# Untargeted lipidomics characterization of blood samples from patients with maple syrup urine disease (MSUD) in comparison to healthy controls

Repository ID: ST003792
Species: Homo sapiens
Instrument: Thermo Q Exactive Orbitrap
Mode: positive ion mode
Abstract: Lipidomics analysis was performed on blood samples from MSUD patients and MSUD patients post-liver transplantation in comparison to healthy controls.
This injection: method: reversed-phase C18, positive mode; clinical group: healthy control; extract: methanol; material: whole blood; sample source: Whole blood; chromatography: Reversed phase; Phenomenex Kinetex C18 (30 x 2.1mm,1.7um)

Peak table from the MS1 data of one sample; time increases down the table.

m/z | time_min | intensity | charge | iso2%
368.425 | 3.06 | 5.7e4 | - | -
825.621 | 3.08 | 3.5e5 | 1 | -
874.663 | 3.08 | 3.1e5 | 1 | -
185.077 | 3.08 | 2.8e5 | - | -
448.978 | 3.08 | 1.0e5 | - | -
184.078 | 3.08 | 7.9e4 | - | -
659.512 | 3.08 | 6.9e4 | - | -
666.686 | 3.10 | 3.6e5 | - | -
600.520 | 3.10 | 2.8e5 | - | -
1154.830 | 3.10 | 2.6e5 | - | -
153.091 | 3.10 | 6.2e4 | - | -
170.173 | 3.10 | 6.2e4 | - | -
944.755 | 3.12 | 7.3e4 | - | -
184.189 | 3.12 | 6.0e4 | - | -
163.075 | 3.12 | 5.1e4 | - | -
151.097 | 3.12 | 4.4e4 | - | -
902.699 | 3.14 | 3.7e5 | - | -
764.639 | 3.14 | 1.8e5 | - | -
922.768 | 3.16 | 1.3e5 | - | -
904.714 | 3.18 | 4.0e5 | 1 | -
277.216 | 3.20 | 3.4e5 | - | -
894.693 | 3.20 | 1.9e5 | - | -
319.227 | 3.20 | 1.3e5 | - | -
373.322 | 3.20 | 6.4e4 | - | -
172.153 | 3.20 | 5.4e4 | - | -
645.562 | 3.22 | 2.7e5 | - | -
341.305 | 3.22 | 2.3e5 | - | -
945.787 | 3.22 | 2.3e5 | - | -
701.550 | 3.22 | 1.7e5 | - | -
725.627 | 3.22 | 1.6e5 | - | -
780.687 | 3.22 | 1.4e5 | - | -
705.584 | 3.22 | 1.2e5 | - | -
213.149 | 3.22 | 8.0e4 | - | -
274.274 | 3.22 | 7.4e4 | - | -
666.605 | 3.25 | 3.1e5 | - | -
1469.017 | 3.25 | 2.4e5 | - | -
928.759 | 3.25 | 1.9e5 | 1 | -
631.549 | 3.25 | 1.2e5 | - | -
971.803 | 3.25 | 1.1e5 | - | -
227.201 | 3.25 | 5.6e4 | - | -
882.728 | 3.27 | 3.1e5 | - | -
449.338 | 3.27 | 2.2e5 | - | -
723.734 | 3.27 | 1.9e5 | 1 | -
184.082 | 3.27 | 1.9e5 | - | -
848.699 | 3.27 | 1.6e5 | - | -
732.612 | 3.27 | 1.2e5 | - | -
207.159 | 3.27 | 6.4e4 | - | -
203.113 | 3.29 | 1.8e5 | - | -
808.701 | 3.29 | 1.3e5 | - | -
450.358 | 3.29 | 7.4e4 | - | -
157.170 | 3.31 | 2.7e5 | - | -
263.170 | 3.31 | 1.8e5 | - | -
464.374 | 3.31 | 1.4e5 | 1 | -
835.722 | 3.31 | 1.3e5 | - | -
668.618 | 3.31 | 1.2e5 | - | -
217.105 | 3.31 | 1.1e5 | - | -
368.425 | 3.31 | 7.0e4 | - | -
240.233 | 3.31 | 6.3e4 | - | -
706.614 | 3.33 | 3.9e5 | 1 | -
1018.820 | 3.33 | 3.5e5 | - | -
876.728 | 3.33 | 3.4e5 | - | -
703.543 | 3.33 | 3.0e5 | - | -
884.742 | 3.33 | 2.4e5 | - | -
303.232 | 3.33 | 1.5e5 | - | -
810.718 | 3.33 | 1.2e5 | - | -
459.424 | 3.33 | 7.1e4 | - | -
912.765 | 3.35 | 3.6e5 | 1 | -
760.643 | 3.35 | 3.4e5 | - | -
836.734 | 3.35 | 3.1e5 | 1 | -
786.659 | 3.35 | 2.7e5 | - | -
838.749 | 3.35 | 2.6e5 | 1 | -
869.720 | 3.35 | 1.8e5 | - | -
273.167 | 3.37 | 7.9e4 | - | -
878.781 | 3.37 | 7.5e4 | - | -
938.780 | 3.37 | 7.3e4 | - | -
812.676 | 3.40 | 2.7e5 | - | -
929.792 | 3.40 | 2.7e5 | - | -
959.847 | 3.40 | 1.5e5 | 1 | -
931.808 | 3.40 | 1.4e5 | - | -
940.797 | 3.40 | 1.2e5 | - | -
876.767 | 3.40 | 1.2e5 | 1 | -
933.827 | 3.40 | 9.7e4 | - | -
905.799 | 3.40 | 8.1e4 | - | -
944.827 | 3.40 | 8.1e4 | - | -
261.131 | 3.40 | 6.2e4 | - | -
439.380 | 3.42 | 1.9e5 | - | -
928.774 | 3.42 | 1.1e5 | - | -
873.746 | 3.42 | 1.1e5 | - | -
284.972 | 3.44 | 2.7e5 | - | -
413.266 | 3.44 | 1.1e5 | - | -
385.347 | 3.44 | 1.1e5 | - | -
300.947 | 3.44 | 9.2e4 | - | -
433.332 | 3.44 | 9.2e4 | - | -
366.976 | 3.44 | 9.0e4 | - | -
344.226 | 3.44 | 6.8e4 | - | -
181.170 | 3.44 | 5.1e4 | - | -
745.630 | 3.46 | 2.2e5 | - | -
685.633 | 3.46 | 1.2e5 | - | -
507.425 | 3.46 | 1.1e5 | - | -
828.710 | 3.46 | 1.1e5 | - | -
172.116 | 3.46 | 9.2e4 | - | -
904.796 | 3.46 | 9.0e4 | - | -
467.410 | 3.48 | 3.0e5 | - | -
493.426 | 3.48 | 2.4e5 | - | -
169.086 | 3.48 | 1.1e5 | - | -
313.144 | 3.48 | 1.1e5 | - | -
156.139 | 3.48 | 1.0e5 | - | -
329.005 | 3.48 | 8.4e4 | - | -
251.128 | 3.48 | 8.2e4 | - | -
231.159 | 3.48 | 4.6e4 | - | -
420.319 | 3.50 | 3.7e5 | 1 | -
184.170 | 3.50 | 1.9e5 | - | -
131.163 | 3.50 | 1.7e5 | - | -
226.217 | 3.50 | 1.3e5 | - | -
212.201 | 3.50 | 1.2e5 | - | -
158.154 | 3.50 | 9.6e4 | - | -
172.133 | 3.50 | 8.3e4 | - | -
168.175 | 3.50 | 6.8e4 | - | -
799.676 | 3.52 | 4.0e5 | - | -
547.472 | 3.52 | 3.9e5 | 1 | -
167.155 | 3.52 | 3.5e5 | - | -
570.458 | 3.52 | 3.4e5 | - | -
506.421 | 3.52 | 3.3e5 | - | -
520.436 | 3.52 | 2.9e5 | 1 | -
980.863 | 3.52 | 2.3e5 | - | -
764.575 | 3.52 | 2.2e5 | 1 | -
343.296 | 3.52 | 1.8e5 | - | -
550.468 | 3.52 | 1.2e5 | - | -
327.008 | 3.52 | 1.0e5 | - | -
154.159 | 3.52 | 8.7e4 | - | -
183.102 | 3.52 | 6.5e4 | - | -
473.440 | 3.52 | 5.5e4 | - | -
482.405 | 3.54 | 3.5e5 | 1 | -
573.488 | 3.54 | 2.4e5 | - | -
458.421 | 3.54 | 2.3e5 | - | -
198.185 | 3.54 | 1.9e5 | - | -
464.431 | 3.54 | 1.1e5 | - | -
350.327 | 3.54 | 1.0e5 | - | -
402.345 | 3.54 | 9.6e4 | - | -
534.452 | 3.54 | 9.4e4 | - | -
726.573 | 3.54 | 9.1e4 | - | -
506.442 | 3.54 | 8.9e4 | - | -
316.321 | 3.54 | 8.2e4 | - | -
814.627 | 3.54 | 7.5e4 | - | -
280.163 | 3.54 | 7.1e4 | - | -
228.160 | 3.54 | 6.4e4 | - | -
290.160 | 3.54 | 5.6e4 | - | -
869.697 | 3.56 | 3.9e5 | - | -
438.379 | 3.56 | 2.9e5 | - | -
658.510 | 3.56 | 2.0e5 | - | -
464.317 | 3.56 | 1.6e5 | - | -
478.332 | 3.56 | 1.5e5 | 1 | -
682.547 | 3.56 | 1.2e5 | - | -
638.520 | 3.56 | 1.1e5 | - | -
202.969 | 3.56 | 1.0e5 | - | -
283.202 | 3.56 | 7.6e4 | - | -
266.244 | 3.58 | 2.0e5 | - | -
921.726 | 3.58 | 1.9e5 | - | -
938.814 | 3.58 | 1.5e5 | - | -
269.186 | 3.58 | 1.3e5 | - | -
207.159 | 3.58 | 1.0e5 | - | -
227.201 | 3.58 | 6.2e4 | - | -
1341.214 | 3.61 | 3.4e5 | - | -
543.456 | 3.61 | 3.1e5 | 1 | -
252.228 | 3.61 | 2.8e5 | - | -
161.133 | 3.61 | 2.5e5 | - | -
243.211 | 3.61 | 2.1e5 | - | -
154.142 | 3.61 | 2.0e5 | - | -
147.117 | 3.61 | 1.9e5 | - | -
472.436 | 3.61 | 1.8e5 | - | -
175.148 | 3.61 | 1.5e5 | - | -
448.979 | 3.61 | 1.4e5 | - | -
455.388 | 3.61 | 1.0e5 | - | -
238.213 | 3.61 | 8.8e4 | - | -
377.326 | 3.61 | 8.7e4 | - | -
464.953 | 3.61 | 8.2e4 | - | -
139.095 | 3.61 | 7.9e4 | - | -
196.133 | 3.61 | 7.2e4 | - | -
520.510 | 3.61 | 6.7e4 | - | -
329.247 | 3.61 | 6.6e4 | - | -
163.076 | 3.61 | 6.3e4 | - | -
213.149 | 3.61 | 5.8e4 | - | -
180.175 | 3.61 | 5.6e4 | - | -
341.305 | 3.61 | 5.6e4 | - | -
526.432 | 3.63 | 3.5e5 | - | -
268.999 | 3.63 | 2.6e5 | - | -
152.144 | 3.63 | 2.5e5 | - | -
197.201 | 3.63 | 2.5e5 | - | -
141.139 | 3.63 | 2.4e5 | - | -
473.377 | 3.63 | 2.0e5 | - | -
138.128 | 3.63 | 1.7e5 | - | -
963.909 | 3.63 | 1.7e5 | - | -
136.112 | 3.63 | 1.2e5 | - | -
790.589 | 3.63 | 1.1e5 | - | -
659.513 | 3.63 | 1.0e5 | - | -
615.487 | 3.63 | 9.6e4 | - | -
530.982 | 3.63 | 8.2e4 | - | -
366.976 | 3.63 | 8.2e4 | - | -
546.956 | 3.63 | 7.2e4 | - | -
508.458 | 3.63 | 6.9e4 | - | -
136.940 | 3.63 | 6.8e4 | - | -
137.096 | 3.63 | 6.1e4 | - | -
213.160 | 3.63 | 5.6e4 | - | -
271.051 | 3.63 | 5.2e4 | - | -
949.896 | 3.65 | 3.9e5 | - | -
166.159 | 3.65 | 1.7e5 | - | -
167.034 | 3.65 | 1.2e5 | - | -
594.494 | 3.65 | 1.2e5 | - | -
415.212 | 3.65 | 8.8e4 | - | -
198.149 | 3.65 | 7.9e4 | - | -
783.572 | 3.65 | 7.7e4 | - | -
770.600 | 3.65 | 6.0e4 | - | -
231.159 | 3.65 | 5.6e4 | - | -
373.323 | 3.65 | 5.1e4 | - | -
149.024 | 3.67 | 2.6e5 | - | -
170.154 | 3.67 | 2.1e5 | - | -
393.290 | 3.67 | 1.5e5 | - | -
192.074 | 3.71 | 3.1e4 | - | -
238.093 | 3.73 | 7.9e4 | - | -
768.554 | 3.73 | 3.6e4 | - | -
219.175 | 3.73 | 2.5e4 | - | -
188.128 | 3.76 | 4.1e4 | - | -
251.047 | 3.76 | 3.8e4 | - | -
639.525 | 3.76 | 2.5e4 | - | -
496.421 | 3.76 | 2.5e4 | - | -
469.425 | 3.76 | 2.2e4 | - | -
310.311 | 3.76 | 2.2e4 | - | -
168.102 | 3.78 | 2.2e5 | - | -
344.226 | 3.78 | 1.1e5 | - | -
264.145 | 3.78 | 8.0e4 | - | -
227.128 | 3.78 | 5.0e4 | - | -
427.379 | 3.78 | 4.4e4 | - | -
394.223 | 3.78 | 3.7e4 | - | -
366.374 | 3.78 | 3.7e4 | - | -
255.159 | 3.78 | 3.3e4 | - | -
171.138 | 3.78 | 3.3e4 | - | -
179.107 | 3.78 | 3.0e4 | - | -
369.125 | 3.78 | 2.8e4 | - | -
455.410 | 3.78 | 2.8e4 | - | -
469.406 | 3.78 | 2.8e4 | - | -
476.359 | 3.78 | 2.8e4 | - | -
199.170 | 3.78 | 2.7e4 | - | -
169.123 | 3.78 | 2.6e4 | - | -
515.008 | 3.78 | 2.6e4 | - | -
557.472 | 3.78 | 2.2e4 | - | -
425.363 | 3.78 | 2.2e4 | - | -
271.227 | 3.78 | 2.1e4 | - | -
352.321 | 3.78 | 2.1e4 | - | -
714.588 | 3.80 | 4.0e4 | - | -
246.134 | 3.80 | 3.3e4 | - | -
413.363 | 3.80 | 2.7e4 | - | -
331.003 | 3.80 | 2.6e4 | - | -
399.326 | 3.80 | 2.6e4 | - | -
201.112 | 3.80 | 2.1e4 | - | -
213.112 | 3.82 | 3.6e4 | - | -
669.180 | 3.82 | 2.6e4 | - | -
628.959 | 3.82 | 2.5e4 | - | -
424.364 | 3.82 | 2.2e4 | - | -
144.175 | 3.84 | 1.9e4 | - | -
232.174 | 3.84 | 1.7e4 | - | -
244.191 | 3.87 | 2.9e4 | - | -
208.134 | 3.87 | 2.2e4 | - | -
234.134 | 3.89 | 3.0e4 | - | -
142.142 | 3.89 | 1.9e4 | - | -
334.186 | 3.89 | 1.9e4 | - | -
167.118 | 3.89 | 1.7e4 | - | -
716.525 | 3.98 | 2.0e4 | - | -
326.306 | 3.98 | 1.9e4 | - | -
742.620 | 4.04 | 2.3e4 | - | -
376.212 | 4.04 | 2.0e4 | - | -
198.113 | 4.06 | 2.4e4 | - | -
228.210 | 4.06 | 1.9e4 | - | -
267.160 | 4.06 | 1.7e4 | - | -
255.196 | 4.06 | 1.6e4 | - | -
182.154 | 4.08 | 1.6e4 | - | -
240.228 | 4.11 | 3.2e4 | - | -
242.139 | 4.11 | 3.0e4 | - | -
444.326 | 4.11 | 2.6e4 | - | -
196.158 | 4.11 | 2.5e4 | - | -
195.186 | 4.11 | 2.3e4 | - | -
269.175 | 4.11 | 2.1e4 | - | -
267.256 | 4.11 | 2.1e4 | - | -
223.133 | 4.11 | 1.7e4 | - | -
205.086 | 4.13 | 3.9e4 | - | -
206.103 | 4.13 | 2.2e4 | - | -
263.082 | 4.13 | 1.8e4 | - | -
492.367 | 4.15 | 4.4e4 | - | -
514.377 | 4.15 | 4.1e4 | - | -
470.351 | 4.15 | 4.0e4 | - | -
646.454 | 4.15 | 2.0e4 | - | -
232.174 | 4.15 | 1.6e4 | - | -
260.149 | 4.17 | 3.3e4 | - | -
500.389 | 4.17 | 2.1e4 | - | -
586.541 | 4.17 | 2.1e4 | - | -
531.446 | 4.17 | 2.1e4 | - | -
312.326 | 4.17 | 2.0e4 | - | -
217.107 | 4.17 | 1.9e4 | - | -
551.472 | 4.17 | 1.8e4 | - | -
306.155 | 4.19 | 2.5e4 | - | -
326.254 | 4.19 | 2.0e4 | - | -
465.378 | 4.22 | 2.7e4 | - | -
771.603 | 4.22 | 2.6e4 | - | -
424.364 | 4.22 | 2.4e4 | - | -
461.363 | 4.22 | 2.0e4 | - | -
225.149 | 4.22 | 1.9e4 | - | -
293.175 | 4.22 | 1.7e4 | - | -
327.078 | 4.24 | 3.4e4 | - | -
450.341 | 4.24 | 3.4e4 | - | -
304.176 | 4.24 | 2.4e4 | - | -
576.375 | 4.24 | 2.3e4 | - | -
212.197 | 4.24 | 2.1e4 | - | -
376.212 | 4.24 | 1.9e4 | - | -
179.155 | 4.24 | 1.9e4 | - | -
254.248 | 4.24 | 1.6e4 | - | -
186.113 | 4.26 | 1.1e5 | - | -
330.210 | 4.26 | 9.6e4 | - | -
171.102 | 4.26 | 9.0e4 | - | -
450.358 | 4.26 | 7.4e4 | - | -
290.160 | 4.26 | 4.8e4 | - | -
226.180 | 4.26 | 3.8e4 | - | -
441.394 | 4.26 | 3.5e4 | - | -
808.586 | 4.26 | 3.0e4 | - | -
299.258 | 4.26 | 3.0e4 | - | -
744.554 | 4.26 | 2.9e4 | - | -
203.092 | 4.26 | 2.8e4 | - | -
316.194 | 4.26 | 2.8e4 | - | -
922.668 | 4.26 | 2.4e4 | - | -
478.371 | 4.26 | 2.3e4 | - | -
724.528 | 4.26 | 2.3e4 | - | -
263.237 | 4.26 | 2.1e4 | - | -
395.357 | 4.26 | 2.1e4 | - | -
406.304 | 4.26 | 2.1e4 | - | -
611.185 | 4.26 | 2.1e4 | - | -
672.543 | 4.26 | 2.0e4 | - | -
231.123 | 4.26 | 2.0e4 | - | -
450.278 | 4.26 | 2.0e4 | - | -
153.103 | 4.26 | 1.9e4 | - | -
201.112 | 4.26 | 1.9e4 | - | -
334.186 | 4.26 | 1.9e4 | - | -
326.306 | 4.26 | 1.9e4 | - | -
223.133 | 4.26 | 1.9e4 | - | -
632.438 | 4.32 | 2.1e4 | - | -
241.180 | 4.32 | 1.8e4 | - | -
199.189 | 4.32 | 1.7e4 | - | -
196.064 | 4.35 | 4.2e4 | - | -
684.397 | 4.35 | 2.4e4 | - | -
144.175 | 4.35 | 2.1e4 | - | -
182.154 | 4.35 | 2.0e4 | - | -
208.134 | 4.35 | 1.9e4 | - | -
214.144 | 4.37 | 1.3e5 | - | -
449.338 | 4.37 | 1.2e5 | - | -
472.357 | 4.37 | 1.1e5 | 1 | -
358.241 | 4.37 | 9.7e4 | 1 | -
413.267 | 4.37 | 8.8e4 | - | -
458.341 | 4.37 | 8.4e4 | - | -
429.241 | 4.37 | 7.8e4 | - | -
429.290 | 4.37 | 7.6e4 | - | -
247.051 | 4.37 | 7.5e4 | - | -
486.373 | 4.37 | 7.2e4 | - | -
443.306 | 4.37 | 6.8e4 | - | -
156.150 | 4.37 | 4.5e4 | - | -
457.321 | 4.37 | 4.3e4 | - | -
230.248 | 4.37 | 3.8e4 | - | -
477.370 | 4.37 | 3.8e4 | - | -
218.944 | 4.37 | 3.7e4 | - | -
474.381 | 4.37 | 3.5e4 | - | -
212.128 | 4.37 | 3.5e4 | - | -
345.229 | 4.37 | 3.4e4 | - | -
200.128 | 4.37 | 3.3e4 | - | -
517.431 | 4.37 | 3.3e4 | - | -
604.406 | 4.37 | 3.2e4 | - | -
354.277 | 4.37 | 3.1e4 | - | -
180.139 | 4.37 | 3.0e4 | - | -
465.320 | 4.37 | 3.0e4 | - | -
258.134 | 4.37 | 2.8e4 | - | -
683.550 | 4.37 | 2.8e4 | - | -
441.373 | 4.37 | 2.8e4 | - | -
727.577 | 4.37 | 2.8e4 | - | -
540.447 | 4.37 | 2.7e4 | - | -
558.403 | 4.37 | 2.6e4 | - | -
512.416 | 4.37 | 2.5e4 | - | -
276.145 | 4.37 | 2.5e4 | - | -
402.358 | 4.37 | 2.4e4 | - | -
269.139 | 4.37 | 2.4e4 | - | -
562.930 | 4.37 | 2.3e4 | - | -
457.272 | 4.37 | 2.2e4 | - | -
849.291 | 4.37 | 2.2e4 | - | -
552.485 | 4.37 | 2.2e4 | - | -
269.175 | 4.37 | 2.1e4 | - | -
329.247 | 4.37 | 2.0e4 | - | -
267.160 | 4.37 | 2.0e4 | - | -
253.180 | 4.37 | 2.0e4 | - | -
479.336 | 4.37 | 1.9e4 | - | -
237.185 | 4.37 | 1.9e4 | - | -
193.007 | 4.39 | 2.6e4 | - | -
232.174 | 4.39 | 1.9e4 | - | -
252.160 | 4.39 | 1.8e4 | - | -
685.205 | 4.41 | 2.0e4 | - | -
399.251 | 4.41 | 2.0e4 | - | -
742.619 | 4.41 | 1.9e4 | - | -
